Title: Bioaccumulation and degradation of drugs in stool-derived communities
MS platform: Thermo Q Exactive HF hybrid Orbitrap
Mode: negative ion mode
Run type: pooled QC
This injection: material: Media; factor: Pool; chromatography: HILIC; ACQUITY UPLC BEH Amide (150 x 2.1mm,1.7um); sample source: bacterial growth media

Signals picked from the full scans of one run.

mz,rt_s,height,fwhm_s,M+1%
239.997,31,2.3e5,2,-
314.123,31,2.2e5,2,-
237.124,31,2.0e5,3,-
387.178,31,2.0e5,3,-
268.117,31,1.9e5,2,-
210.113,31,1.8e5,5,-
211.061,31,1.6e5,5,-
111.081,31,1.4e5,3,-
172.061,31,1.0e6,2,-
162.055,31,8.2e5,7,10
197.045,31,5.5e5,7,-
153.022,31,4.8e5,2,-
178.051,31,3.1e5,4,-
130.032,31,2.6e5,4,-
387.214,31,2.1e5,2,-
236.106,31,1.8e5,3,-
354.240,32,1.0e6,3,22
343.049,32,9.3e5,2,-
225.124,32,8.0e5,5,-
285.146,32,7.3e5,6,16
244.098,32,6.9e5,4,-
157.050,32,6.8e5,4,-
190.087,32,6.8e5,5,-
255.172,32,6.3e5,6,-
163.039,32,5.1e5,3,-
124.040,32,4.1e5,5,-
194.996,32,3.8e5,2,-
199.058,32,3.6e5,3,-
230.996,32,3.3e5,3,-
174.059,32,3.2e5,6,-
391.034,32,3.0e5,2,-
370.068,32,2.9e5,2,-
232.101,32,2.6e5,4,-
231.160,32,2.5e5,3,-
119.975,32,2.4e5,2,-
333.182,32,1.9e5,3,-
216.087,32,1.8e5,5,-
269.060,32,1.8e5,3,-
267.135,32,1.7e5,10,-
275.150,32,1.7e5,8,-
272.114,32,1.5e5,5,-
181.061,32,1.5e5,3,-
301.202,32,1.5e5,2,-
80.964,32,1.4e5,2,-
250.120,32,1.3e5,3,-
79.956,32,1.3e5,3,-
201.113,32,1.3e6,2,-
152.035,32,4.2e5,3,-
177.040,32,4.1e5,5,-
143.034,32,4.0e5,3,-
259.192,32,4.0e5,2,-
93.034,32,3.9e5,4,-
253.003,32,3.1e5,2,-
273.098,32,2.1e5,10,-
322.177,32,2.0e5,3,-
388.224,32,1.8e5,3,-
196.098,32,1.7e5,9,-
464.163,32,1.6e5,2,-
109.040,32,1.5e5,4,-
229.072,32,1.5e5,12,-
214.072,33,4.3e5,6,-
110.024,33,3.9e5,2,-
269.114,33,2.6e5,6,-
273.171,33,2.4e5,2,-
194.045,33,2.1e5,8,-
291.145,33,2.1e5,7,-
254.103,33,1.9e5,6,-
188.986,33,1.5e5,5,-
211.108,33,1.3e5,8,-
146.987,33,1.3e5,21,-
238.108,33,1.2e6,5,13
271.130,33,9.0e5,6,14
224.093,33,6.6e5,5,-
283.130,33,4.3e5,5,-
512.148,33,3.8e5,3,-
340.224,33,3.4e5,3,-
253.119,33,3.1e5,3,-
241.156,33,3.1e5,6,-
329.234,33,2.9e5,2,-
190.894,33,2.8e5,3,-
297.145,33,2.8e5,3,-
358.166,33,2.6e5,6,39
203.129,33,2.0e5,3,-
202.928,33,1.9e5,3,-
242.103,33,1.8e5,6,-
292.119,33,1.8e5,6,-
139.006,33,1.7e5,3,-
271.109,33,1.7e5,8,-
396.214,33,1.7e5,4,-
396.250,33,1.5e5,3,-
352.188,33,1.4e5,11,-
466.160,33,1.3e5,2,-
173.081,33,1.5e6,3,-
126.019,33,6.6e5,2,-
309.146,33,4.3e5,3,-
255.932,33,3.3e5,3,-
355.128,33,3.1e5,4,-
188.897,33,3.0e5,3,-
256.119,33,2.6e5,6,-
256.131,33,2.3e5,3,-
233.103,33,1.8e5,8,-
111.044,33,1.7e5,5,-
319.166,33,1.5e5,8,-
266.016,33,1.4e5,3,-
285.182,34,8.1e5,4,16
330.135,34,6.7e5,2,-
242.013,34,6.5e5,3,-
250.108,34,5.2e5,3,-
220.947,34,2.1e5,2,-
341.112,34,1.5e5,5,-
259.155,34,1.5e5,4,-
290.104,34,1.4e5,7,-
213.038,34,1.4e5,2,-
252.948,34,1.4e5,5,-
95.024,34,8.4e5,4,-
309.124,34,1.5e5,4,-
231.014,34,1.5e5,2,-
204.899,34,1.5e5,3,-
187.061,35,7.9e5,4,-
167.034,35,5.8e5,3,-
153.030,35,5.5e5,3,-
185.042,35,3.4e5,3,-
138.019,35,2.7e5,3,-
321.146,35,2.1e5,3,-
421.187,35,2.0e5,3,-
219.052,35,1.6e5,5,-
437.291,35,1.5e5,3,-
259.082,35,1.4e5,13,-
173.926,35,1.3e5,9,-
61.987,35,6.9e5,4,-
275.140,35,4.5e5,4,-
205.073,35,4.4e5,4,-
249.153,35,3.6e5,4,-
273.088,35,2.9e5,6,-
127.076,35,2.0e5,3,-
147.044,35,1.7e5,5,-
217.072,35,1.7e5,10,-
329.172,35,1.6e5,5,-
261.124,35,1.4e5,4,-
228.070,35,1.4e5,16,-
218.085,35,1.5e6,6,13
271.167,35,8.8e5,7,14
115.025,35,6.4e5,3,-
216.980,35,5.0e5,5,-
182.009,35,4.4e5,5,-
289.156,35,2.3e5,7,-
247.119,35,2.2e5,3,-
257.984,35,1.8e5,4,-
199.978,35,1.7e5,3,-
143.051,35,1.5e5,3,-
208.061,35,1.4e5,8,-
218.049,36,1.5e6,7,-
255.129,36,1.4e6,3,-
229.033,36,7.4e5,3,-
78.985,36,7.3e5,4,-
207.051,36,3.5e5,4,-
360.168,36,3.3e5,3,-
199.072,36,3.2e5,3,-
202.072,36,2.8e5,9,-
317.172,36,2.7e5,5,-
279.108,36,2.5e5,3,-
274.093,36,2.2e5,5,-
377.018,36,2.0e5,2,-
63.961,36,2.0e5,4,-
157.086,36,1.7e5,3,-
301.974,36,1.6e5,2,-
278.103,36,1.3e5,11,-
382.199,36,1.4e6,6,26
142.032,36,1.0e6,4,-
186.023,36,9.6e5,4,-
260.970,36,9.1e5,3,-
323.099,36,5.3e5,2,-
230.082,36,5.2e5,7,-
295.086,36,3.8e5,3,-
451.293,36,3.4e5,6,-
244.029,36,3.1e5,3,-
262.109,36,2.9e5,6,-
198.077,36,2.9e5,8,-
128.071,36,2.5e5,5,-
245.096,36,2.3e5,5,-
333.028,36,1.9e5,3,-
184.043,36,1.6e5,7,-
334.151,36,1.5e5,2,-
290.161,36,1.4e5,3,-
245.103,37,9.7e5,4,15
257.114,37,7.1e5,4,11
185.081,37,6.0e5,8,-
220.098,37,5.7e5,5,17
228.033,37,4.9e5,7,-
203.056,37,3.7e5,3,-
358.150,37,3.4e5,4,-
245.160,37,3.2e5,3,-
339.156,37,2.6e5,5,-
283.167,37,2.5e5,7,-
123.019,37,2.2e5,3,-
108.045,37,2.2e5,4,-
175.097,37,1.6e5,4,-
305.151,37,1.5e5,14,-
185.962,37,1.5e5,2,-
295.130,37,1.4e5,6,-
305.114,37,1.1e6,6,23
257.151,37,1.1e6,6,12
202.965,37,4.8e5,3,-
99.044,37,3.2e5,4,-
171.027,37,2.8e5,3,-
241.029,37,2.2e5,6,-
212.038,37,2.2e5,5,-
240.086,37,2.0e5,4,-
180.030,37,1.8e5,13,-
303.138,37,1.4e5,7,-
205.035,37,1.4e5,2,-
326.209,37,1.3e5,7,-
206.996,38,2.9e5,4,-
307.152,38,2.3e5,3,-
264.019,38,2.2e5,6,-
318.028,38,1.7e5,5,-
345.203,38,1.4e5,3,-
180.981,38,4.2e5,9,-
125.024,38,4.2e5,4,-
303.156,38,3.6e5,6,-
286.091,38,2.2e5,4,-
231.124,38,1.9e5,3,-
371.143,38,1.4e5,6,-
139.051,38,9.2e5,3,-
257.076,38,1.5e5,2,-
335.017,38,1.4e5,3,-
320.146,39,1.3e6,4,-
189.858,39,1.3e6,7,-
112.953,39,8.6e5,6,-
144.045,39,8.1e5,4,-
334.162,39,5.8e5,4,-
235.093,39,3.8e5,3,-
178.965,39,3.3e5,3,-
349.137,39,2.6e5,3,-
352.009,39,2.2e5,3,-
308.099,39,1.9e5,3,-
139.039,39,1.7e5,5,-
140.071,39,1.5e5,9,-
143.864,39,1.5e5,6,-
369.116,39,1.3e5,3,-
411.131,39,3.4e5,6,-
191.855,39,1.9e5,7,-
112.971,39,1.8e5,7,-
111.957,39,1.6e5,7,-
404.105,39,1.5e5,7,-
95.934,39,1.4e5,5,-
293.097,40,1.8e5,6,-
334.126,40,1.4e5,5,-
131.034,40,1.2e6,3,-
263.850,40,4.4e5,4,-
141.867,40,2.7e5,5,-
191.056,40,1.4e5,5,-
145.050,41,1.3e6,3,8
168.886,41,9.9e5,5,-
290.869,41,9.8e5,4,-
207.918,41,6.4e5,5,-
195.935,41,6.0e5,5,-
306.131,41,4.7e5,6,-
141.055,41,3.0e5,3,-
204.070,41,2.9e5,5,-
186.897,41,2.9e5,5,-
245.895,41,2.9e5,5,-
113.007,41,2.5e5,5,-
163.928,41,2.2e5,5,-
265.846,41,1.8e5,5,-
60.474,41,1.7e5,5,-
244.119,41,1.7e5,15,-
216.124,41,1.6e5,13,-
208.856,41,1.6e5,8,-
308.966,41,1.5e5,3,-
63.992,41,1.4e5,6,-
364.173,41,1.4e5,4,-
124.983,41,1.4e5,3,-
188.092,41,1.4e5,3,-
266.052,41,1.4e5,4,-
322.104,41,1.4e5,4,-
114.055,41,9.2e5,9,-
149.027,41,8.7e5,6,-
224.909,41,6.5e5,5,-
264.088,41,5.6e5,5,17
102.985,41,5.3e5,4,-
366.152,41,3.9e5,6,-
103.919,41,3.6e5,5,-
240.902,41,3.2e5,4,-
232.028,41,3.2e5,6,-
121.076,41,2.9e5,3,-
213.916,41,2.9e5,5,-
351.918,41,1.8e5,5,-
60.475,41,1.8e5,4,-
239.904,41,1.3e6,5,-
124.040,41,1.2e6,5,7
248.922,41,9.2e5,6,-
122.893,41,2.9e5,5,-
292.896,41,2.2e5,4,-
167.931,41,2.0e5,6,-
231.943,41,1.8e5,4,-
149.912,41,1.8e5,4,-
257.819,41,1.7e5,7,-
315.099,41,1.6e5,10,-
385.993,41,1.6e5,5,-
239.067,42,1.1e6,2,-
212.884,42,5.8e5,5,-
337.993,42,4.8e5,4,-
320.110,42,4.2e5,6,-
157.050,42,3.7e5,16,-
349.115,42,2.9e5,4,34
170.884,42,2.8e5,5,-
195.953,42,2.6e5,5,-
388.136,42,2.1e5,6,-
162.939,42,2.1e5,5,-
278.068,42,2.1e5,5,-
184.007,42,1.9e5,8,-
419.215,42,1.4e5,7,-
316.102,42,1.3e5,9,-
153.019,42,2.9e5,3,-
255.822,42,1.7e5,7,-
222.830,42,1.5e5,5,-
221.078,43,4.0e5,4,-
111.008,43,3.0e5,3,-
405.199,43,2.5e5,5,-
256.065,43,2.1e5,4,-
253.047,43,1.8e5,3,-
272.076,43,1.7e5,6,-
243.060,43,1.7e5,5,-
352.118,43,1.6e5,6,-
368.146,43,1.4e5,5,-
265.104,43,8.9e5,5,-
168.041,43,4.5e5,2,-
269.078,43,3.3e5,4,-
104.043,43,2.8e5,4,-
126.055,43,2.3e5,5,-
227.140,43,2.3e5,11,-
362.157,43,2.2e5,5,-
290.009,43,2.1e5,3,-
299.089,43,1.7e5,3,-
100.076,43,1.7e5,2,-
242.093,43,1.5e5,6,-
306.094,43,1.5e5,4,-
364.137,43,1.3e5,5,-
315.028,43,1.3e5,15,-
187.042,43,1.1e6,2,-
128.017,43,8.0e5,4,-
175.061,43,6.8e5,7,-
375.189,43,6.7e5,7,22
190.050,43,6.0e5,7,-
186.045,43,2.9e5,2,-
179.001,43,2.4e5,6,-
102.055,43,2.1e5,3,-
343.126,43,1.8e5,4,-
590.247,43,1.4e5,5,-
188.949,44,1.1e6,3,-
157.011,44,4.4e5,3,-
394.141,44,1.9e5,4,-
255.062,44,1.8e5,4,-
476.127,44,1.6e5,4,-
417.199,44,1.6e5,5,-
304.013,44,1.3e5,5,-
119.034,44,1.3e6,2,-
218.013,44,9.8e5,3,-
209.066,44,4.7e5,3,-
292.115,44,3.5e5,3,-
280.130,44,2.2e5,3,-
112.040,44,2.1e5,5,-
164.043,44,1.5e5,5,-
216.056,45,5.2e5,3,-
125.035,45,5.2e5,4,-
175.097,45,4.9e5,3,-
184.097,45,4.2e5,3,-
320.074,45,3.3e5,4,-
332.125,45,3.0e5,6,-
286.120,45,2.8e5,6,-
368.219,45,1.8e5,8,-
289.141,45,1.6e5,8,-
197.093,45,1.5e5,8,-
278.124,45,1.5e5,2,-
297.145,45,1.4e5,11,-
295.130,45,1.4e5,6,-
99.008,45,1.4e5,5,-
349.013,45,1.3e5,15,-
250.072,45,7.4e5,4,-
527.252,45,5.0e5,5,34
71.013,45,4.8e5,3,-
243.099,45,4.3e5,8,-
155.011,45,3.6e5,4,-
268.060,45,2.7e5,3,-
190.018,45,2.4e5,6,-
277.184,45,2.3e5,4,-
170.045,45,2.2e5,7,-
162.839,45,2.1e5,6,-
249.098,45,2.0e5,3,-
291.200,45,1.9e5,4,-
119.034,46,1.2e6,2,-
272.093,46,3.3e5,12,-
152.035,46,2.8e5,6,-
342.172,46,2.3e5,3,-
371.183,46,1.6e5,3,-
317.151,46,1.5e5,3,-
163.039,46,1.4e6,5,-
246.067,46,6.3e5,3,-
245.093,46,5.8e5,4,15
